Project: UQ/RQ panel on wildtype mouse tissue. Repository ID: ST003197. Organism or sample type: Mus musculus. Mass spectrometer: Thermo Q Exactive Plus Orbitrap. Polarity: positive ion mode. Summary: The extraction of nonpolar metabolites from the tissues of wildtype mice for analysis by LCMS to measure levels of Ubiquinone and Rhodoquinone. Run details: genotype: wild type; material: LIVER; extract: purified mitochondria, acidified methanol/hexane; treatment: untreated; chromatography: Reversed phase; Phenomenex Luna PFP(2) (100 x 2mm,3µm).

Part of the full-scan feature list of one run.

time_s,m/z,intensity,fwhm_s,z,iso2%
247,610.500,2.8e4,9,-,-
247,775.592,2.5e4,7,-,-
247,618.418,2.0e4,7,-,-
247,819.469,1.6e4,7,-,-
247,820.482,1.6e4,6,1,-
247,679.484,5.3e4,16,-,-
247,635.989,4.6e4,13,-,-
247,611.628,3.7e4,15,-,-
247,908.538,2.8e4,9,-,-
247,625.391,2.4e4,6,-,-
247,675.500,2.4e4,11,-,-
247,605.404,2.0e4,10,-,-
247,650.496,1.9e4,6,-,-
247,798.558,1.8e4,11,1,-
247,646.472,1.7e4,10,-,-
248,878.505,5.7e4,9,1,-
248,907.554,5.1e4,9,-,-
248,626.488,3.9e4,11,-,-
248,795.439,3.1e4,7,-,-
248,638.657,2.7e4,12,-,-
248,608.481,2.5e4,8,-,-
248,839.648,2.3e4,3,-,-
248,848.647,1.7e4,3,-,-
248,637.394,1.6e4,12,-,-
248,810.611,4.5e4,4,-,-
248,723.515,4.2e4,16,-,-
248,717.562,4.0e4,12,-,-
248,670.520,3.9e4,6,-,-
248,643.532,3.1e4,5,-,-
248,818.605,2.9e4,26,-,-
248,773.600,2.2e4,6,-,-
248,657.533,2.1e4,9,-,-
248,609.486,1.9e4,8,-,-
249,665.008,4.5e4,15,-,-
249,629.514,4.2e4,7,-,-
249,774.599,3.5e4,14,-,-
249,613.507,2.6e4,11,-,-
249,607.476,2.0e4,7,-,-
249,653.545,1.7e4,10,-,-
249,869.697,1.5e4,4,-,-
250,742.563,3.8e4,4,-,-
250,666.550,2.2e4,4,-,-
250,752.524,4.0e4,3,-,-
250,660.486,3.8e4,5,-,-
250,731.571,3.4e4,12,-,-
250,802.604,2.9e4,6,-,-
250,879.293,2.2e4,2,-,-
250,858.506,2.2e4,12,-,-
250,925.674,1.9e4,6,-,-
250,905.684,1.8e4,7,-,-
250,874.800,1.7e4,4,-,-
250,874.620,1.5e4,4,-,-
251,670.511,4.7e4,6,-,-
251,676.425,3.5e4,5,-,-
251,824.617,2.2e4,6,-,-
251,892.677,1.5e4,10,-,-
251,723.047,4.6e4,12,-,-
251,789.506,4.0e4,4,-,-
251,697.508,2.6e4,10,-,-
251,607.486,2.1e4,6,-,-
251,847.623,1.7e4,9,-,-
251,952.704,1.5e4,6,-,-
252,631.362,5.7e4,7,-,-
252,606.472,5.7e4,10,2,-
252,781.592,2.9e4,2,-,-
252,854.578,2.7e4,17,-,-
252,804.609,2.7e4,9,-,-
252,655.495,2.5e4,15,-,-
252,841.641,2.4e4,4,-,-
252,831.630,2.3e4,5,-,-
252,990.717,1.9e4,4,-,-
252,634.983,1.5e4,9,-,-
253,773.435,5.7e4,21,-,-
253,809.608,5.3e4,14,2,-
253,917.693,4.2e4,3,-,-
253,729.554,3.8e4,11,-,-
253,645.506,3.7e4,17,-,-
253,745.582,3.7e4,17,-,-
253,817.444,3.7e4,6,-,-
253,896.735,3.6e4,6,-,-
253,910.696,3.4e4,4,-,-
253,625.397,3.3e4,4,-,-
253,705.492,3.1e4,9,-,-
253,839.124,3.0e4,8,-,-
253,755.563,2.8e4,14,-,-
253,801.599,2.8e4,5,-,-
253,631.469,2.7e4,10,-,-
253,655.378,2.3e4,7,-,-
253,669.419,2.3e4,12,-,-
253,605.397,1.9e4,4,-,-
253,969.693,1.9e4,6,-,-
253,970.717,1.7e4,6,-,-
253,625.486,1.6e4,3,-,-
253,620.964,1.5e4,11,-,-
253,867.661,4.3e4,4,-,-
253,692.530,4.0e4,14,-,-
253,743.566,3.4e4,10,-,-
253,956.739,3.3e4,8,-,-
253,733.565,2.8e4,22,-,-
253,775.578,2.3e4,4,-,-
253,713.540,2.2e4,7,-,-
253,649.987,1.8e4,15,-,-
253,950.619,1.8e4,7,-,-
253,931.668,1.8e4,6,-,-
253,862.630,1.7e4,7,-,-
253,897.162,1.7e4,10,-,-
253,968.688,1.6e4,9,-,-
254,616.471,5.0e4,18,-,-
254,751.578,4.7e4,3,2,-
254,728.592,4.3e4,7,-,-
254,617.480,4.1e4,7,-,-
254,823.616,3.8e4,12,-,-
254,756.573,3.4e4,5,-,-
254,653.330,3.1e4,2,-,-
254,815.619,2.6e4,4,-,-
254,939.505,2.4e4,6,-,-
254,779.593,2.3e4,12,-,-
254,874.639,2.3e4,17,-,-
254,828.623,1.7e4,5,-,-
254,805.600,1.5e4,7,-,-
255,772.617,4.9e4,15,-,-
255,702.421,4.9e4,3,-,-
255,742.557,4.3e4,8,-,-
255,786.597,4.1e4,4,-,-
255,701.543,4.1e4,20,-,-
255,909.696,4.1e4,10,-,-
255,686.387,3.8e4,7,-,-
255,785.588,3.7e4,11,-,-
255,904.697,2.8e4,11,-,-
255,844.614,2.8e4,17,-,-
255,868.144,2.6e4,9,-,-
255,608.489,2.5e4,3,-,-
255,713.556,2.4e4,9,-,-
255,803.592,2.4e4,11,-,-
255,602.447,2.3e4,7,-,-
255,696.592,2.0e4,5,-,-
255,992.720,1.9e4,14,-,-
255,679.007,1.9e4,13,-,-
255,824.102,1.7e4,7,-,-
255,631.555,1.6e4,4,-,-
255,948.695,1.5e4,4,-,-
255,640.552,5.4e4,3,-,-
255,674.516,5.0e4,7,1,-
255,885.684,3.9e4,10,-,-
255,752.625,3.4e4,6,1,-
255,879.285,3.4e4,7,1,-
255,726.557,3.2e4,7,-,-
255,816.654,2.9e4,10,-,-
255,881.295,2.5e4,10,-,-
255,926.688,2.5e4,6,-,-
255,817.623,2.2e4,5,-,-
255,958.711,2.1e4,9,-,-
255,902.667,1.9e4,4,-,-
255,795.088,1.8e4,6,-,-
255,942.693,1.7e4,4,-,-
255,824.111,1.7e4,5,-,-
255,861.630,1.5e4,14,-,-
256,868.681,5.1e4,8,-,-
256,851.616,4.9e4,6,2,-
256,844.627,3.5e4,8,-,-
256,741.560,3.2e4,7,-,-
256,990.672,2.8e4,5,1,-
256,683.521,2.7e4,7,-,-
256,889.648,2.2e4,7,-,-
256,906.694,2.1e4,4,-,-
256,860.671,2.0e4,6,-,-
256,737.049,1.7e4,11,-,-
256,821.614,1.6e4,9,-,-
256,791.527,5.0e4,4,-,-
256,880.641,4.8e4,10,1,-
256,884.685,3.7e4,14,-,-
256,623.378,2.4e4,5,-,-
256,671.518,2.3e4,6,-,-
256,639.475,2.2e4,6,-,-
256,879.604,1.6e4,3,-,-
256,890.627,1.5e4,3,-,-
257,838.633,4.9e4,10,-,-
257,686.406,4.3e4,4,-,-
257,846.632,2.6e4,18,-,-
257,898.734,2.5e4,6,-,-
258,684.552,5.6e4,14,-,-
258,867.682,4.2e4,6,-,-
258,840.663,4.0e4,4,-,-
258,839.661,3.0e4,9,-,-
258,721.568,2.7e4,7,-,-
258,605.412,2.4e4,4,-,-
258,881.133,2.3e4,7,-,-
258,797.638,2.2e4,7,-,-
258,653.563,1.9e4,6,-,-
258,910.169,1.6e4,7,-,-
258,603.538,5.6e4,8,1,-
258,909.687,5.3e4,4,1,-
258,601.478,4.9e4,12,-,-
258,692.034,4.7e4,11,-,-
258,912.713,4.3e4,10,-,-
258,624.552,4.2e4,4,-,-
258,908.697,3.6e4,10,-,-
258,801.615,3.5e4,9,-,-
258,841.667,3.5e4,11,-,-
258,715.561,3.4e4,4,-,-
258,891.689,3.4e4,15,-,-
258,817.471,3.1e4,6,-,-
258,956.729,2.9e4,4,1,-
258,820.616,2.7e4,12,-,-
258,774.451,2.7e4,10,-,-
258,754.636,2.7e4,9,-,-
258,753.510,2.7e4,12,-,-
258,916.686,2.5e4,11,-,-
258,621.536,2.2e4,9,-,-
258,952.721,2.1e4,4,-,-
258,905.662,2.1e4,7,-,-
258,932.699,2.0e4,3,-,-
258,954.722,2.0e4,7,-,-
258,984.760,2.0e4,7,-,-
258,737.488,1.8e4,2,-,-
258,986.731,1.6e4,10,-,-
259,804.633,5.6e4,4,-,-
259,782.659,5.4e4,7,-,-
259,694.602,5.1e4,11,-,-
259,728.582,5.1e4,8,-,-
259,868.692,5.0e4,12,-,-
259,608.545,4.3e4,3,-,-
259,746.566,3.6e4,14,-,-
259,800.614,3.6e4,10,-,-
259,813.632,3.5e4,10,-,-
259,622.550,3.4e4,10,-,-
259,687.396,3.4e4,7,-,-
259,643.417,3.4e4,4,-,-
259,618.483,3.1e4,12,-,-
259,660.508,3.1e4,4,-,-
259,680.586,2.9e4,3,1,-
259,845.621,2.8e4,12,-,-
259,918.696,2.8e4,9,-,-
259,940.732,2.7e4,5,-,-
259,848.645,2.7e4,12,-,-
259,639.578,2.6e4,3,-,-
259,819.594,2.4e4,10,-,-
259,931.683,2.3e4,7,-,-
259,916.672,2.3e4,15,-,-
259,872.625,2.1e4,9,-,-
259,955.713,1.9e4,7,-,-
259,961.697,1.8e4,5,-,-
259,856.687,1.7e4,4,-,-
259,729.561,3.9e4,6,-,-
259,704.523,3.5e4,8,-,-
259,670.534,3.3e4,15,-,-
259,610.537,3.1e4,5,-,-
259,755.565,3.0e4,5,-,-
259,636.553,2.9e4,4,-,-
259,938.715,2.9e4,7,-,-
259,775.585,2.9e4,4,-,-
259,649.537,2.3e4,6,-,-
259,903.647,2.3e4,9,-,-
259,989.688,2.2e4,10,-,-
259,649.437,2.2e4,4,-,-
259,890.638,2.2e4,4,-,-
259,847.632,2.1e4,4,-,-
259,654.478,1.8e4,4,-,-
260,756.613,3.8e4,4,-,-
260,606.462,3.4e4,4,-,-
260,873.635,3.0e4,8,-,-
260,670.522,2.8e4,8,-,-
260,970.746,2.2e4,4,-,-
261,768.515,5.7e4,3,-,-
261,642.211,3.1e4,2,-,-
261,924.740,2.6e4,6,-,-
261,857.684,2.6e4,4,-,-
261,967.739,2.5e4,6,-,-
261,735.520,2.4e4,3,-,-
261,976.743,2.3e4,8,-,-
261,821.611,1.9e4,4,-,-
261,955.737,1.8e4,5,-,-
261,959.711,1.8e4,7,-,-
261,960.735,1.8e4,4,-,-
261,973.716,1.7e4,8,-,-
261,723.624,1.7e4,6,-,-
261,767.513,5.2e4,4,-,-
261,702.545,4.4e4,8,-,-
261,717.554,4.3e4,10,-,-
261,761.565,3.6e4,4,-,-
261,611.352,3.2e4,15,-,-
261,650.561,3.1e4,9,-,-
261,816.641,2.9e4,6,-,-
261,710.611,2.6e4,7,-,-
261,626.499,2.2e4,5,-,-
261,981.725,1.6e4,6,-,-
262,793.539,5.1e4,3,-,-
262,892.695,3.8e4,13,-,-
262,814.624,3.6e4,3,-,-
262,786.593,3.5e4,6,-,-
262,758.591,3.2e4,5,-,-
262,761.578,3.1e4,9,-,-
262,968.728,2.3e4,7,-,-
262,637.565,2.2e4,7,-,-
262,669.522,1.7e4,7,2,-
263,684.540,5.7e4,6,-,-
263,614.624,5.3e4,20,-,-
263,824.654,4.1e4,11,-,-
263,904.633,4.1e4,4,1,-
263,774.583,3.6e4,6,-,-
263,686.389,3.3e4,4,-,-
263,605.387,2.4e4,2,-,-
263,886.676,2.3e4,9,-,-
263,737.499,1.9e4,4,-,-
263,637.556,1.8e4,9,-,-
263,942.709,1.8e4,7,-,-
263,988.688,1.7e4,9,-,-
263,733.550,4.5e4,12,-,-
263,687.553,3.7e4,14,-,-
263,731.577,3.3e4,6,-,-
263,699.551,3.2e4,5,-,-
263,608.556,2.9e4,3,-,-
263,937.730,2.9e4,10,-,-
263,812.653,2.3e4,7,-,-
263,762.508,1.8e4,6,-,-
263,875.644,1.7e4,10,-,-
263,812.510,1.5e4,2,-,-
264,685.551,4.4e4,9,-,-
264,636.565,4.3e4,5,-,-
264,698.547,3.9e4,4,2,-
264,885.688,3.6e4,3,-,-
264,676.524,3.4e4,5,-,-
264,631.480,2.9e4,8,-,-
264,630.515,2.8e4,3,-,-
264,902.671,2.4e4,5,-,-
264,973.731,1.9e4,3,-,-
264,623.547,1.6e4,3,-,-
264,962.734,1.5e4,7,-,-
264,894.175,4.6e4,6,1,-
264,771.613,4.2e4,9,-,-
264,652.572,3.9e4,7,-,-
264,811.675,3.1e4,6,-,-
264,825.670,2.9e4,11,-,-
264,941.721,2.6e4,12,-,-
264,845.634,2.2e4,3,-,-
264,854.692,2.2e4,5,-,-
264,847.607,2.1e4,6,-,-
264,793.669,1.9e4,4,-,-
265,659.528,5.4e4,12,-,-
265,661.487,4.3e4,3,-,-
265,722.633,4.1e4,4,-,-
265,882.714,4.0e4,4,-,-
265,850.701,3.3e4,7,-,-
265,923.194,2.9e4,5,-,-
265,936.728,2.9e4,14,-,-
265,746.578,2.7e4,5,1,-
265,605.536,2.5e4,6,-,-
265,876.665,2.0e4,4,-,-
265,711.562,2.0e4,4,-,-
265,768.644,1.9e4,4,-,-
265,958.740,1.8e4,3,-,-
266,683.535,5.1e4,2,-,-
266,736.630,4.7e4,7,-,-
266,770.624,3.8e4,4,-,-
266,758.598,3.1e4,4,-,-
266,878.722,2.4e4,5,-,-
266,964.728,2.0e4,8,-,-
266,837.682,1.9e4,2,-,-
266,980.738,1.8e4,7,-,-
266,907.687,4.1e4,14,-,-
266,780.673,4.0e4,3,-,-
266,628.410,3.7e4,2,-,-
266,910.714,3.6e4,8,-,-
266,664.585,3.3e4,4,-,-
266,857.663,3.2e4,5,-,-
266,650.505,2.8e4,2,-,-
266,952.740,2.7e4,11,-,-
266,817.447,2.7e4,6,-,-
266,929.720,2.5e4,5,-,-
266,679.589,2.5e4,4,-,-
266,781.689,2.4e4,3,-,-
266,899.737,2.0e4,4,-,-
266,677.030,2.0e4,6,-,-
266,653.578,1.8e4,7,-,-
266,966.757,1.6e4,4,-,-
267,699.410,4.5e4,4,-,-
267,753.503,2.9e4,7,-,-
267,655.016,1.7e4,4,-,-
267,690.040,1.6e4,4,-,-
267,952.217,1.6e4,4,-,-
267,762.652,1.5e4,5,-,-
268,848.633,3.5e4,8,-,-
268,724.480,3.2e4,3,-,-
268,607.570,2.2e4,6,-,-
268,851.710,2.1e4,6,-,-
269,693.604,2.2e4,3,-,-
269,735.637,2.1e4,3,-,-
269,874.622,5.6e4,3,1,-
269,908.731,4.2e4,7,-,-
269,640.584,2.8e4,6,-,-
269,725.638,2.0e4,7,-,-
269,721.620,1.9e4,5,-,-
270,865.708,4.9e4,3,-,-
270,795.678,4.1e4,6,-,-
270,692.614,3.7e4,12,-,-
270,621.546,3.7e4,3,-,-
270,653.604,3.1e4,4,-,-
270,627.436,2.7e4,2,-,-
270,744.450,2.3e4,5,-,-
270,612.520,2.2e4,6,-,-
